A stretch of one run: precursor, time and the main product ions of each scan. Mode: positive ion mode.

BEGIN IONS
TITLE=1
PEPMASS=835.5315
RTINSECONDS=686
133.085 46
144.077 49
146.063 8
149.094 12
150.099 8
155.100 11
163.112 10
164.103 10
165.091 91
166.090 57
177.112 33
188.104 37
201.122 8
219.120 8
221.136 17
232.128 9
247.094 9
248.099 10
249.113 13
265.107 9
266.118 8
276.126 9
283.172 8
293.137 20
294.138 9
298.134 8
311.143 8
331.169 9
555.401 19
609.288 8
657.354 9
832.548 41
833.054 40
833.464 8
833.557 35
835.533 100
END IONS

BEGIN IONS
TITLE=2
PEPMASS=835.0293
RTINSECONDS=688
121.100 9
123.120 9
131.070 16
133.086 64
144.076 31
145.052 9
146.066 22
149.095 14
163.109 14
165.091 100
166.090 44
175.096 16
177.111 54
184.074 12
188.102 31
189.125 9
210.115 17
221.136 30
235.096 9
239.151 11
247.094 21
249.110 40
258.280 8
265.106 23
266.109 9
273.113 9
293.137 47
298.150 10
493.370 9
507.279 10
511.373 11
555.411 25
701.387 12
832.549 41
833.055 21
835.030 91
END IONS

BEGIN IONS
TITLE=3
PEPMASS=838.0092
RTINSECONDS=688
117.089 12
133.085 24
144.075 30
145.048 11
149.098 7
165.090 47
166.089 41
177.113 18
184.070 11
188.106 31
191.110 8
201.110 9
205.122 7
210.117 31
221.136 12
232.129 12
247.096 7
249.110 8
254.138 7
265.169 6
266.108 7
274.116 8
276.194 9
283.178 7
293.137 10
334.697 9
342.167 7
411.358 8
435.237 7
555.418 18
834.049 9
834.580 6
835.029 63
835.532 49
836.029 44
838.008 100
END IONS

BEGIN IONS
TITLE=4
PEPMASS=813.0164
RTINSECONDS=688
99.043 7
133.085 36
144.075 27
146.064 9
149.096 13
155.097 8
163.113 7
165.091 80
166.090 25
175.098 8
177.112 41
184.072 50
185.075 9
188.103 22
210.116 8
215.090 9
221.137 20
232.129 10
235.098 8
249.112 25
250.113 9
264.269 35
265.106 15
265.273 8
273.107 8
293.137 26
294.143 8
342.167 7
555.403 9
630.616 14
792.671 12
793.670 11
810.540 44
810.673 7
811.040 36
813.015 100
END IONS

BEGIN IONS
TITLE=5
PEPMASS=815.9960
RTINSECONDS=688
99.043 4
117.089 5
133.085 19
144.076 20
149.097 9
165.091 21
166.090 14
175.116 4
177.111 10
184.073 38
185.077 5
188.104 9
191.102 6
193.126 5
210.114 8
221.113 4
221.141 5
232.124 4
242.284 7
249.111 14
264.265 5
265.105 7
273.110 5
293.135 14
320.150 6
555.404 8
556.403 6
636.619 4
654.644 8
701.392 4
812.612 10
813.015 59
813.519 63
813.614 6
814.024 27
815.997 100
END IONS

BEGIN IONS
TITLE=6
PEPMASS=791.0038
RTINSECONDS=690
144.076 3
165.091 3
184.073 7
407.314 100
408.317 24
409.319 3
791.001 6
END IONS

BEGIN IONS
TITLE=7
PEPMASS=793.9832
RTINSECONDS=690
165.091 2
407.314 100
408.316 27
409.319 4
791.005 5
791.505 7
792.006 3
793.983 11
END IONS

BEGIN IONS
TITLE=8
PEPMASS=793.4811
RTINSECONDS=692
133.085 4
144.077 6
149.096 2
165.090 9
166.089 5
177.113 4
184.072 3
188.101 2
210.115 2
233.176 2
247.095 3
283.177 2
293.138 5
407.312 100
408.316 28
409.319 3
791.002 19
791.505 15
793.481 52
END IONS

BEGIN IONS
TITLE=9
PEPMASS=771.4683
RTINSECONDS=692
99.043 2
133.085 5
144.075 6
146.093 1
149.098 4
165.090 11
166.090 6
173.095 1
177.110 4
184.072 6
188.102 3
193.128 1
221.138 4
247.098 1
249.111 3
265.107 2
265.161 2
267.117 1
293.138 7
294.142 2
304.138 1
320.150 1
337.273 2
437.236 1
479.239 2
555.397 2
556.404 2
746.422 2
760.469 2
760.980 2
761.474 2
767.509 3
768.021 1
768.989 30
769.494 33
771.467 100
END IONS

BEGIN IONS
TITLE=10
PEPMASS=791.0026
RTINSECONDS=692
117.090 3
124.081 3
133.085 6
144.077 10
145.048 2
149.095 3
165.090 10
166.089 6
177.110 9
184.073 43
185.076 8
186.078 4
188.102 5
210.119 3
221.136 3
247.094 3
249.112 4
265.105 2
293.138 5
309.185 2
319.256 2
407.312 100
408.317 21
409.316 4
555.401 3
556.401 3
557.416 2
745.420 2
786.598 4
787.599 15
788.524 7
788.611 7
789.026 3
791.003 22
END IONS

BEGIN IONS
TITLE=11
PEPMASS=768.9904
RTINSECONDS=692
99.042 6
113.059 3
133.085 14
144.076 31
145.050 5
149.095 8
163.111 4
165.091 33
166.090 16
175.095 5
177.112 14
184.074 3
188.102 8
210.115 4
221.138 6
247.098 3
249.111 10
250.117 3
265.109 4
265.162 3
266.109 3
273.110 4
274.120 3
293.137 17
294.140 6
555.404 9
556.405 4
597.484 3
598.486 4
701.385 4
745.422 3
760.478 5
760.974 6
766.510 16
767.011 9
768.988 100
END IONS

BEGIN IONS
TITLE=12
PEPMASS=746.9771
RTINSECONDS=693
133.085 23
144.076 23
149.095 17
155.098 8
165.090 48
166.091 23
167.094 4
169.075 4
177.111 21
184.074 6
188.104 11
210.114 4
221.137 6
243.151 4
249.111 18
250.114 4
265.109 8
273.109 5
276.125 4
293.138 27
294.139 6
306.283 4
511.375 6
555.404 7
564.568 4
613.338 4
735.978 4
736.480 4
738.461 7
738.966 4
739.458 5
744.496 29
744.580 4
745.000 19
745.160 4
746.975 100
END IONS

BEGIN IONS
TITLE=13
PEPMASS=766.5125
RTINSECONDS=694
99.044 24
133.085 62
144.076 64
146.066 24
149.096 59
153.096 10
157.093 9
163.109 10
165.090 100
166.089 61
175.096 11
177.111 29
184.070 14
188.103 20
189.089 11
210.114 11
221.122 9
221.136 14
232.129 12
243.120 9
247.094 16
249.113 48
250.118 15
265.108 26
265.166 9
281.165 9
283.176 9
293.137 52
294.142 18
546.296 9
555.404 21
556.407 13
597.479 19
757.998 16
758.510 9
766.510 48
END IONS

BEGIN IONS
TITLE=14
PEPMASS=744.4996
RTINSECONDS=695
102.067 6
124.082 6
133.085 46
144.077 29
149.097 21
150.098 5
153.092 7
155.098 9
165.091 100
166.090 42
167.095 5
168.075 9
177.112 23
188.103 13
219.122 6
221.136 18
232.130 6
247.094 18
249.111 17
250.118 7
265.107 8
265.162 9
273.112 6
293.137 37
294.138 9
306.277 8
524.282 6
525.290 7
555.402 9
556.406 10
701.394 8
735.978 7
736.488 6
738.459 11
738.961 7
744.498 47
END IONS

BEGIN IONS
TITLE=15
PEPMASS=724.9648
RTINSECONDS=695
99.043 5
124.080 6
133.085 29
144.077 11
145.049 4
149.097 15
165.090 32
166.089 17
175.096 5
177.112 17
188.105 6
189.127 4
221.138 9
235.096 5
247.097 4
249.112 18
254.141 4
265.104 11
265.165 5
293.138 25
298.136 5
309.189 5
414.300 8
463.246 5
502.269 4
511.376 7
555.403 7
713.972 6
714.488 4
714.973 5
716.451 13
716.952 6
717.439 5
722.486 25
722.985 20
724.967 100
END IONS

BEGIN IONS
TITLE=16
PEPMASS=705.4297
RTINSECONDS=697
101.068 2
130.061 1
133.086 5
144.075 5
149.097 5
163.112 2
165.092 13
166.091 6
177.112 5
184.074 8
185.078 2
188.102 5
189.124 2
221.117 2
221.143 2
239.147 1
243.150 2
249.113 5
265.173 1
282.132 2
293.139 7
349.227 2
429.373 1
449.198 1
480.252 2
489.767 2
511.382 2
573.294 2
657.369 2
694.438 3
694.935 3
702.951 19
703.455 13
703.547 4
705.430 100
END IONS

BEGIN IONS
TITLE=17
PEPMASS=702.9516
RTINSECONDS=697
113.122 11
128.060 11
133.086 36
137.134 15
144.075 49
149.095 43
163.111 12
165.091 60
166.089 35
176.121 12
177.113 32
184.074 54
188.100 14
221.134 18
247.094 19
249.113 32
254.138 13
265.107 13
293.136 51
340.233 14
355.294 13
371.294 12
463.203 11
480.259 21
556.405 13
613.335 12
694.431 30
694.936 20
695.943 13
697.349 14
699.383 18
699.457 12
700.470 37
700.975 27
701.389 18
702.952 100
END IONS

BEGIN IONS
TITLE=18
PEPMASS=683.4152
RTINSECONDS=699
101.073 3
133.083 7
144.078 7
149.094 11
157.122 3
165.090 9
166.095 9
177.111 4
210.114 4
243.210 3
249.113 8
250.115 4
263.235 3
279.173 3
289.138 3
293.137 4
332.229 5
401.268 4
467.252 3
481.253 4
511.379 4
555.409 5
613.357 3
645.505 7
655.362 4
665.534 5
672.414 4
672.928 3
673.423 4
680.637 3
680.935 31
681.331 3
681.447 18
681.517 9
681.696 4
683.414 100
END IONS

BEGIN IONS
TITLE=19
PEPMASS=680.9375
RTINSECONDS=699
99.043 21
119.087 14
133.085 27
144.076 30
145.049 13
149.094 33
150.099 19
165.092 61
166.091 20
177.115 28
189.165 13
193.119 15
221.140 15
249.113 59
263.236 14
265.109 17
276.156 13
293.138 44
294.142 16
458.247 14
511.375 14
512.387 13
523.478 14
556.415 14
569.313 14
613.345 12
656.352 21
657.370 15
665.526 21
672.424 19
672.934 15
677.398 14
678.468 20
678.546 21
678.955 13
680.934 100
END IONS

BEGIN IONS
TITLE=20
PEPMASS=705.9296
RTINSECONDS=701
130.095 25
165.090 22
184.072 100
185.082 22
313.272 47
314.278 27
319.242 35
337.254 55
367.285 33
429.384 47
430.381 47
561.487 28
667.533 43
685.540 36
686.540 26
702.485 28
703.504 74
703.548 74
705.931 24
END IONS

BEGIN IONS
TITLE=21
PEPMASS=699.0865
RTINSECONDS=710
113.058 15
133.087 36
144.075 29
149.096 91
150.100 14
155.099 11
165.092 11
166.088 13
168.110 11
177.110 12
188.103 26
189.094 11
210.115 24
249.112 21
254.144 11
279.821 10
289.133 14
293.136 30
382.885 11
437.227 10
514.397 15
515.288 13
515.395 11
557.422 19
558.426 12
603.321 9
613.320 10
648.354 9
691.442 10
692.098 10
695.799 9
695.961 10
696.772 13
697.099 50
697.436 67
699.087 100
END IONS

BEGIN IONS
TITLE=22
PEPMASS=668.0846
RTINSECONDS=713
99.046 9
113.060 12
133.085 58
144.077 54
146.066 13
149.095 86
150.100 13
165.089 13
166.089 52
177.113 36
188.103 25
210.115 13
221.137 12
232.126 9
249.112 29
273.114 9
293.139 30
294.143 8
309.176 9
322.192 9
323.848 9
513.394 27
514.393 13
557.419 14
558.424 10
573.301 9
648.359 12
660.419 12
660.755 10
661.088 10
662.073 16
662.409 18
662.744 11
666.094 50
666.429 52
668.086 100
END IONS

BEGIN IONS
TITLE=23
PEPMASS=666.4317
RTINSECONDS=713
99.045 30
124.082 17
131.069 14
133.086 68
144.077 100
146.064 17
149.096 95
163.109 20
165.090 24
166.090 51
175.094 26
177.112 46
188.102 19
210.117 28
221.135 17
232.127 17
249.111 46
273.111 13
293.138 31
349.177 15
513.392 38
514.394 19
516.622 12
557.423 20
571.991 19
648.363 18
648.865 16
660.422 20
660.756 16
661.091 20
662.414 14
664.437 17
664.778 13
666.431 94
END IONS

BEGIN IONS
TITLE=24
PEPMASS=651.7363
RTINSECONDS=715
133.082 55
144.072 68
145.043 17
149.092 100
166.084 53
167.102 13
175.093 13
177.105 58
188.096 29
210.109 32
221.129 20
249.104 64
254.133 15
293.129 34
324.171 13
397.218 14
513.379 43
514.382 25
557.404 23
558.408 14
559.287 13
604.310 19
613.318 15
625.330 16
645.728 13
646.051 25
646.391 13
647.378 22
647.710 17
648.040 17
648.349 12
649.391 19
649.749 12
651.738 89
END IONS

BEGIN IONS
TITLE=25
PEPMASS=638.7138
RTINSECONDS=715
99.041 18
131.066 11
133.081 54
144.072 36
146.059 26
149.091 96
165.085 11
166.085 48
177.106 44
188.097 21
210.107 13
221.113 15
221.131 24
232.123 23
249.104 59
293.130 51
309.159 20
367.858 15
495.427 11
513.377 40
514.380 16
544.276 11
557.398 22
582.806 13
613.318 12
625.818 11
626.327 13
631.059 17
631.389 17
632.703 14
633.038 14
636.725 35
637.062 30
638.713 100
END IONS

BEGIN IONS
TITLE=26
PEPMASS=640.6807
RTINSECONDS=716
99.039 9
133.077 18
144.068 38
146.054 9
149.086 52
165.081 11
166.080 18
177.100 25
188.092 18
210.101 10
221.103 11
221.125 11
232.115 10
249.096 34
293.118 38
309.154 11
323.826 13
397.200 9
488.895 9
513.362 31
514.363 14
543.924 11
544.260 15
544.923 9
557.384 16
603.791 11
625.300 14
625.797 12
626.808 12
632.687 11
633.020 13
633.347 10
638.358 53
638.694 100
639.027 58
640.681 83
END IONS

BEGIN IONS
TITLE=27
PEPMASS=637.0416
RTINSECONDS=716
99.037 19
133.077 54
144.067 48
145.040 13
146.056 13
149.087 100
166.079 33
177.100 42
188.091 29
210.104 14
221.122 19
249.095 62
254.128 12
279.801 14
293.119 50
294.125 12
309.147 11
488.892 13
495.405 11
513.360 46
514.365 31
542.606 15
543.925 12
557.385 22
603.289 12
604.296 13
625.299 13
626.302 21
626.806 16
631.031 11
631.365 26
632.687 24
633.021 25
633.351 12
634.016 12
637.040 41
END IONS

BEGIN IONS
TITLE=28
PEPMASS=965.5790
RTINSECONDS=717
101.063 31
131.063 13
133.077 92
144.067 51
145.040 11
149.086 64
155.088 14
163.105 13
165.077 13
166.080 56
175.085 28
177.100 66
178.104 11
188.092 52
191.092 11
210.104 16
221.123 32
223.111 9
232.115 28
233.086 16
247.083 12
249.095 44
254.128 9
259.098 11
273.097 16
293.120 30
335.124 9
393.182 11
413.352 12
513.360 57
514.363 35
557.387 100
558.388 31
559.388 9
963.547 11
965.580 45
END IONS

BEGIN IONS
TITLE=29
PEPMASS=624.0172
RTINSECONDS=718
99.038 28
133.077 42
144.067 59
145.038 15
146.054 22
149.086 98
163.101 20
166.080 20
175.087 16
177.100 44
188.090 21
221.108 16
249.096 64
250.097 17
254.124 19
265.126 14
279.800 14
293.119 65
294.122 17
353.175 25
367.849 14
382.852 19
473.885 15
513.361 42
514.366 27
527.587 17
527.925 15
557.389 17
581.281 15
603.288 43
604.292 21
618.007 15
618.342 17
621.995 69
622.362 30
624.017 100
END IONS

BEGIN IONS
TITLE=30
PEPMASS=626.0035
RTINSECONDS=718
133.077 19
144.067 38
146.057 14
149.086 56
150.089 15
157.073 13
165.082 18
166.078 23
177.101 48
188.092 24
210.104 21
211.101 12
221.104 12
232.114 13
249.096 35
293.120 57
294.121 12
309.147 21
473.884 18
474.559 14
513.359 51
514.361 18
515.367 12
529.244 26
529.581 17
557.386 15
582.285 27
582.784 12
603.288 16
603.795 20
604.286 21
618.339 15
623.684 31
624.016 76
624.351 33
626.004 100
END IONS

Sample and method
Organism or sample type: Homo sapiens
MS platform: maXis
Study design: Fecal samples from people with cystic fibrosis were profiled by LC-MS for GNPS analysis.
Sample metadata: clinical group: cystic fibrosis; material: feces
Title: CF Fecal study
Tags: cystic fibrosis, fecal
